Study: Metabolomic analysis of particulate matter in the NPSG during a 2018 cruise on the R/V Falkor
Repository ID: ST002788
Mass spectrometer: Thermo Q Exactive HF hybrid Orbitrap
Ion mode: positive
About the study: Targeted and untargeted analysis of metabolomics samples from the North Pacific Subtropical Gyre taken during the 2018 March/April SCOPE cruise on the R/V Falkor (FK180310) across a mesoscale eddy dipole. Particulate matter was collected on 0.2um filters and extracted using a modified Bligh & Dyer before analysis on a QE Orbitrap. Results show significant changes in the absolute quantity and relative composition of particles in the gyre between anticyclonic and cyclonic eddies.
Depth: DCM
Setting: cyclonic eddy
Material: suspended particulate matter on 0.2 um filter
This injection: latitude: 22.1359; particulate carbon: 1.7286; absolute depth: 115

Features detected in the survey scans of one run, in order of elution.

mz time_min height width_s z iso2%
102.067 12.69 1.2e5 10 - -
112.087 12.69 1.1e5 10 - -
128.082 12.69 6.6e4 10 - -
179.997 12.69 5.0e4 41 - -
159.117 12.69 4.8e4 10 - -
95.546 12.69 4.6e4 5 - -
125.020 12.71 4.5e4 13 - -
94.546 12.74 3.1e5 14 - -
127.112 12.74 4.3e4 34 - -
87.056 12.77 5.7e4 86 - -
143.154 12.77 5.1e4 26 - -
390.249 12.77 5.0e4 6 - -
338.218 12.77 4.9e4 11 - -
119.069 12.77 4.5e4 11 - -
102.022 12.78 1.2e5 192 - -
266.223 12.78 7.6e4 360 - -
344.207 12.78 4.5e4 11 - -
376.197 12.78 4.3e4 15 - -
165.064 12.80 1.2e5 11 - -
360.202 12.81 5.3e4 59 - -
394.244 12.81 4.9e4 19 - -
251.164 12.81 4.6e4 17 - -
272.149 12.81 4.6e4 20 - -
352.980 12.81 4.3e4 11 - -
224.037 12.83 5.7e4 53 - -
278.212 12.83 4.8e4 13 - -
183.035 12.84 5.8e4 12 - -
332.171 12.84 4.9e4 4 - -
279.159 12.86 4.7e4 9 - -
98.097 12.86 4.5e4 12 - -
126.103 12.87 3.3e5 8 - -
94.547 12.87 2.7e5 15 - -
103.087 12.87 1.5e5 4 - -
152.082 12.87 6.5e4 28 - -
101.108 12.87 6.1e4 20 - -
138.066 12.87 5.7e4 4 - -
179.997 12.87 5.1e4 9 - -
153.102 12.87 4.2e4 5 - -
149.133 12.90 5.6e4 21 - -
173.081 12.90 4.6e4 13 - -
282.970 12.93 9.2e4 5 - -
154.123 12.93 5.5e4 24 - -
226.107 12.93 5.2e4 40 - -
348.967 12.95 2.7e5 6 1 24
260.988 12.95 8.0e4 7 - -
177.091 12.95 7.0e4 135 - -
289.165 12.95 4.7e4 14 - -
193.122 12.96 1.5e5 418 - -
223.133 12.96 9.9e4 144 - -
327.994 12.96 8.1e4 10 - -
369.051 12.96 7.1e4 14 - -
340.945 12.96 5.1e4 6 - -
113.071 12.98 3.2e5 7 - -
127.087 12.98 2.6e5 4 - -
140.082 12.98 2.3e5 4 - -
99.056 12.98 2.2e5 79 - -
131.082 12.98 1.6e5 3 - -
226.977 12.98 1.6e5 4 - -
213.099 12.98 1.1e5 16 - -
84.056 12.98 1.1e5 8 - -
266.006 12.98 9.5e4 17 - -
283.283 12.98 6.8e4 144 - -
138.055 12.98 5.9e4 108 - -
391.284 12.98 5.8e4 23 - -
130.159 12.99 1.1e5 36 - -
228.131 12.99 5.5e4 18 - -
226.180 13.01 9.8e4 146 - -
198.040 13.01 7.6e4 26 - -
191.107 13.01 5.5e4 40 - -
477.906 13.02 1.6e5 52 - -
264.032 13.02 9.9e4 56 - -
299.149 13.02 5.5e4 11 - -
290.269 13.04 5.3e4 54 - -
235.913 13.05 1.1e5 358 - -
335.964 13.05 9.9e4 46 - -
140.107 13.05 5.7e4 53 - -
702.856 13.10 1.2e5 36 - -
339.345 13.12 2.0e5 174 - -
167.071 13.12 7.3e4 23 - -
627.837 13.12 5.6e4 6 - -
281.920 13.13 2.7e5 6 - -
815.858 13.13 2.7e5 7 - -
827.947 13.13 2.2e5 4 - -
486.859 13.13 1.7e5 3 - -
714.949 13.13 1.6e5 5 - -
599.955 13.13 1.5e5 5 - -
817.853 13.13 1.4e5 17 - -
122.072 13.13 1.4e5 5 - -
412.892 13.13 1.4e5 4 - -
109.076 13.13 1.1e5 6 - -
140.082 13.13 1.1e5 7 - -
97.040 13.13 8.0e4 7 - -
341.196 13.13 7.5e4 20 - -
95.049 13.13 7.1e4 22 - -
823.491 13.13 6.5e4 5 - -
227.392 13.13 5.8e4 5 - -
278.969 13.13 5.4e4 6 - -
169.050 13.13 5.1e4 10 - -
103.051 13.15 2.7e5 38 - -
336.002 13.15 1.6e5 42 - -
537.893 13.15 7.7e4 27 - -
716.837 13.15 7.2e4 31 - -
192.102 13.15 7.0e4 227 - -
765.495 13.16 2.9e5 18 1 -
880.489 13.16 2.4e5 9 1 -
395.950 13.16 1.8e5 31 - -
683.831 13.16 1.2e5 25 - -
816.949 13.16 8.5e4 15 - -
760.452 13.16 6.9e4 5 - -
122.547 13.17 3.1e5 35 - -
232.991 13.17 2.6e5 26 - -
650.501 13.17 1.9e5 13 1 -
134.027 13.17 1.7e5 31 - -
450.896 13.17 1.5e5 34 - -
711.991 13.17 1.0e5 24 - -
699.808 13.17 9.2e4 25 - -
710.995 13.17 7.4e4 11 - -
826.985 13.17 6.3e4 21 - -
321.984 13.17 5.6e4 12 - -
340.944 13.17 4.9e4 5 - -
250.026 13.19 2.3e5 25 - -
698.911 13.19 2.2e5 31 - -
700.861 13.19 2.1e5 35 1 -
826.886 13.19 2.0e5 25 - -
364.013 13.19 1.9e5 25 - -
135.032 13.19 1.9e5 33 - -
246.028 13.19 1.7e5 61 - -
551.873 13.19 1.5e5 37 - -
512.844 13.19 7.1e4 34 - -
95.546 13.19 6.9e4 14 - -
680.884 13.19 6.9e4 16 - -
235.938 13.19 6.9e4 17 - -
364.962 13.19 5.7e4 18 - -
172.133 13.19 5.6e4 7 - -
536.896 13.19 5.6e4 12 - -
290.196 13.19 5.4e4 6 - -
254.962 13.19 5.2e4 5 - -
511.896 13.21 2.8e5 32 1 57
598.893 13.21 1.9e5 30 - -
310.953 13.21 1.8e5 33 - -
798.824 13.21 7.7e4 14 - -
882.485 13.21 6.7e4 9 - -
263.994 13.21 6.0e4 21 - -
228.131 13.21 4.9e4 6 - -
469.918 13.22 3.6e5 31 - -
111.039 13.22 2.9e5 31 - -
252.965 13.22 2.7e5 37 - -
483.899 13.22 2.6e5 31 - -
249.020 13.22 2.4e5 30 - -
510.847 13.22 2.3e5 42 - -
584.913 13.22 2.2e5 29 - -
609.863 13.22 2.0e5 34 - -
713.888 13.22 1.8e5 25 - -
134.025 13.22 1.5e5 31 - -
625.841 13.22 1.4e5 34 - -
678.887 13.22 1.3e5 26 - -
813.905 13.22 1.3e5 23 - -
577.973 13.22 1.3e5 23 - -
690.971 13.22 1.2e5 19 - -
409.932 13.22 1.1e5 31 - -
247.025 13.22 1.0e5 54 - -
237.149 13.22 9.3e4 210 - -
828.881 13.22 8.6e4 24 - -
512.879 13.22 7.9e4 28 - -
212.212 13.22 6.7e4 7 - -
485.897 13.22 5.6e4 7 - -
460.983 13.24 3.7e5 24 - -
699.908 13.24 2.9e5 29 - -
236.985 13.24 2.9e5 61 - -
161.970 13.24 2.4e5 66 - -
583.916 13.24 2.0e5 32 - -
814.902 13.24 1.8e5 22 - -
535.507 13.24 1.5e5 5 1 -
585.863 13.24 1.1e5 26 - -
596.996 13.24 1.0e5 25 - -
579.871 13.24 8.8e4 29 - -
274.274 13.24 8.7e4 118 - -
462.979 13.24 8.0e4 24 - -
553.870 13.24 6.4e4 28 - -
627.837 13.24 5.8e4 10 - -
80.050 13.25 2.5e5 370 - -
345.989 13.25 1.7e5 28 - -
563.894 13.25 8.4e4 27 - -
168.102 13.25 8.1e4 273 - -
584.814 13.25 8.0e4 28 - -
354.925 13.25 7.0e4 25 - -
219.978 13.25 6.0e4 21 - -
581.866 13.25 4.9e4 12 - -
421.902 13.27 2.4e5 52 - -
279.961 13.27 8.6e4 43 - -
585.876 13.28 3.1e5 5 - -
64.017 13.28 3.0e5 4 - -
115.557 13.28 9.2e4 46 - -
141.007 13.30 1.8e5 127 - -
610.863 13.30 8.2e4 26 - -
278.012 13.30 8.0e4 60 - -
874.446 13.30 7.5e4 17 - -
294.938 13.31 1.6e5 45 - -
535.896 13.31 1.5e5 33 - -
409.969 13.31 1.0e5 42 - -
498.863 13.31 9.3e4 43 - -
251.916 13.31 5.8e4 25 - -
124.076 13.33 3.0e5 422 - -
611.860 13.33 1.2e5 33 - -
626.889 13.33 1.1e5 35 - -
108.081 13.33 6.6e4 14 - -
325.201 13.33 6.0e4 4 - -
156.984 13.33 5.7e4 7 - -
141.139 13.33 4.8e4 7 - -
461.928 13.34 1.7e5 46 1 -
261.005 13.34 1.3e5 62 - -
436.879 13.34 1.2e5 41 - -
464.877 13.34 1.1e5 38 - -
568.836 13.34 1.1e5 27 - -
264.014 13.34 7.4e4 33 - -
320.989 13.34 6.4e4 24 - -
196.133 13.34 6.2e4 204 - -
391.284 13.34 5.2e4 14 - -
241.004 13.36 1.4e5 62 - -
267.159 13.36 1.1e5 89 - -
179.981 13.36 9.0e4 61 - -
167.154 13.36 8.5e4 265 - -
340.945 13.36 7.9e4 42 - -
685.828 13.36 6.7e4 25 - -
311.185 13.36 6.6e4 136 - -
214.144 13.36 5.8e4 11 - -
570.834 13.36 5.5e4 13 - -
299.149 13.36 5.3e4 6 - -
118.123 13.36 5.1e4 10 - -
169.050 13.36 4.7e4 10 - -
334.972 13.37 4.5e4 4 - -
139.123 13.39 2.5e5 583 - -
253.144 13.39 1.3e5 281 - -
102.128 13.39 1.1e5 503 - -
177.948 13.39 8.8e4 61 - -
220.971 13.39 8.4e4 51 - -
159.017 13.39 7.1e4 80 - -
183.034 13.39 6.8e4 20 - -
242.139 13.39 5.8e4 12 - -
422.898 13.40 3.0e5 52 - -
280.958 13.40 8.4e4 47 - -
98.097 13.40 6.0e4 7 - -
241.155 13.40 4.6e4 6 - -
374.932 13.42 8.3e4 30 - -
152.082 13.42 6.0e4 8 - -
316.176 13.42 5.5e4 8 - -
310.310 13.42 5.0e4 9 - -
184.030 13.43 2.7e5 210 - -
463.925 13.43 7.7e4 48 - -
95.049 13.43 6.2e4 6 - -
404.987 13.45 9.3e4 53 - -
364.962 13.45 7.9e4 42 - -
263.036 13.45 6.5e4 24 - -
207.102 13.45 4.7e4 6 - -
166.086 13.46 1.0e5 186 - -
143.004 13.46 9.4e4 113 - -
212.212 13.46 6.0e4 12 - -
177.091 13.46 5.8e4 10 - -
227.392 13.46 5.6e4 7 - -
220.024 13.48 1.2e5 52 - -
381.971 13.48 7.3e4 56 - -
325.201 13.48 5.7e4 11 - -
316.212 13.48 5.6e4 9 - -
138.055 13.48 5.3e4 11 - -
301.165 13.49 8.8e4 60 - -
423.899 13.49 8.2e4 44 - -
251.991 13.52 3.7e5 75 - -
338.924 13.52 2.4e5 5 - -
486.859 13.52 1.8e5 5 - -
113.071 13.52 1.6e5 5 - -
266.007 13.52 1.6e5 13 - -
89.072 13.52 1.5e5 4 - -
140.082 13.52 1.4e5 5 - -
122.072 13.52 1.2e5 28 - -
167.071 13.52 8.2e4 63 - -
95.049 13.52 7.9e4 7 - -
84.056 13.52 7.8e4 29 - -
242.139 13.52 7.1e4 183 - -
84.045 13.52 6.5e4 11 - -
196.097 13.54 5.7e4 69 - -
113.096 13.55 5.2e4 8 - -
206.991 13.55 4.4e4 12 - -
94.547 13.57 3.1e5 47 - -
222.149 13.57 4.7e4 10 - -
386.931 13.58 1.3e5 55 - -
385.935 13.58 1.1e5 57 - -
229.107 13.58 7.0e4 42 - -
179.107 13.60 2.1e5 453 - -
239.164 13.60 6.5e4 178 - -
179.143 13.60 4.8e4 6 - -
97.040 13.60 4.4e4 6 - -
209.117 13.61 1.2e5 365 - -
263.994 13.61 7.1e4 27 - -
191.107 13.61 5.4e4 34 - -
165.114 13.61 5.2e4 13 - -
279.159 13.61 4.9e4 5 - -
182.045 13.61 4.8e4 6 - -
227.392 13.61 4.8e4 9 - -
95.049 13.63 8.2e4 4 - -
98.097 13.63 5.3e4 30 - -
225.112 13.64 1.4e5 144 - -
341.196 13.64 6.4e4 169 - -
250.129 13.64 5.4e4 5 - -
365.958 13.66 9.3e4 52 - -
228.131 13.66 6.2e4 12 - -
322.934 13.66 5.1e4 14 - -
320.989 13.66 4.6e4 9 - -
183.138 13.67 5.9e4 232 - -
87.056 13.67 4.3e4 7 - -
332.207 13.69 8.3e4 219 - -
273.133 13.69 5.8e4 187 - -
354.940 13.69 4.9e4 5 - -
246.134 13.69 4.7e4 6 - -
225.149 13.70 5.3e4 21 - -
239.128 13.72 1.1e5 148 - -
363.961 13.73 2.2e5 52 - -
251.985 13.73 1.2e5 72 - -
379.938 13.73 1.1e5 44 - -
261.997 13.73 1.1e5 64 - -
244.191 13.73 6.4e4 94 - -
209.154 13.73 5.8e4 18 - -
149.133 13.73 5.6e4 7 - -
185.154 13.73 5.4e4 10 - -
64.017 13.75 3.1e5 4 - -
299.931 13.75 1.2e5 7 - -
324.943 13.75 9.7e4 9 - -
338.924 13.75 9.1e4 13 - -
85.077 13.75 8.7e4 6 - -
442.883 13.75 7.6e4 8 - -
702.859 13.75 4.4e4 6 - -
299.149 13.78 6.0e4 56 - -
251.164 13.78 4.6e4 9 - -
384.934 13.79 3.7e5 46 - -
199.097 13.79 1.6e5 285 - -
241.144 13.79 1.4e5 119 - -
257.139 13.79 1.1e5 139 - -
400.912 13.79 9.5e4 67 - -
304.978 13.79 8.6e4 50 - -
187.097 13.79 8.4e4 205 - -
350.964 13.79 7.8e4 43 - -
95.050 13.81 7.5e4 14 - -
316.212 13.81 7.1e4 156 - -
153.127 13.81 5.3e4 5 - -
374.217 13.81 5.2e4 14 - -
175.112 13.82 5.6e4 24 - -
137.060 13.82 4.7e4 9 - -
149.117 13.84 5.0e4 10 - -
94.546 13.85 3.7e5 13 - -
299.981 13.85 2.3e5 40 - -
285.005 13.85 1.4e5 38 - -
161.096 13.85 6.5e4 177 - -
198.149 13.85 5.8e4 216 - -
143.055 13.85 5.6e4 10 - -
253.180 13.85 5.5e4 7 - -
302.160 13.87 7.1e4 220 - -
121.065 13.87 6.1e4 260 - -
245.139 13.87 6.0e4 43 - -
243.978 13.87 5.4e4 36 - -
290.269 13.87 5.3e4 11 - -
390.212 13.87 4.8e4 39 - -
194.085 13.88 1.0e5 73 - -
269.175 13.88 7.9e4 96 - -
184.105 13.88 5.5e4 9 - -
84.045 13.88 4.3e4 5 - -
348.968 13.90 2.6e5 41 - -
197.117 13.90 1.7e5 444 - -
228.196 13.90 1.6e5 322 - -
327.994 13.90 1.1e5 38 - -
276.181 13.90 9.7e4 227 - -
110.060 13.90 9.7e4 393 - -
169.134 13.90 8.6e4 217 - -
325.201 13.90 6.7e4 35 - -
251.128 13.90 6.0e4 96 - -
256.264 13.90 5.2e4 16 - -
143.154 13.90 4.7e4 15 - -
276.196 13.91 2.6e5 140 - -
336.202 13.91 2.2e5 265 - -
242.977 13.91 2.1e5 40 - -
258.955 13.91 1.5e5 42 - -
286.001 13.91 1.5e5 38 - -
213.149 13.91 1.2e5 173 - -
230.139 13.91 1.0e5 155 - -
146.081 13.91 9.3e4 214 - -
151.075 13.91 9.0e4 362 - -
226.180 13.91 8.4e4 153 - -
135.117 13.91 8.2e4 73 - -
198.040 13.91 7.6e4 45 - -
258.134 13.91 6.9e4 173 - -
228.160 13.91 6.0e4 75 - -
228.131 13.91 5.5e4 30 - -
165.128 13.91 5.3e4 33 - -
279.159 13.91 4.2e4 8 - -
300.982 13.91 4.2e4 8 - -
211.133 13.93 2.8e5 452 - -
112.076 13.93 2.3e5 426 - -
229.144 13.93 1.4e5 134 - -
260.988 13.93 9.3e4 52 - -
95.050 13.93 8.9e4 18 - -
169.050 13.93 8.2e4 127 - -
129.091 13.93 7.9e4 268 - -
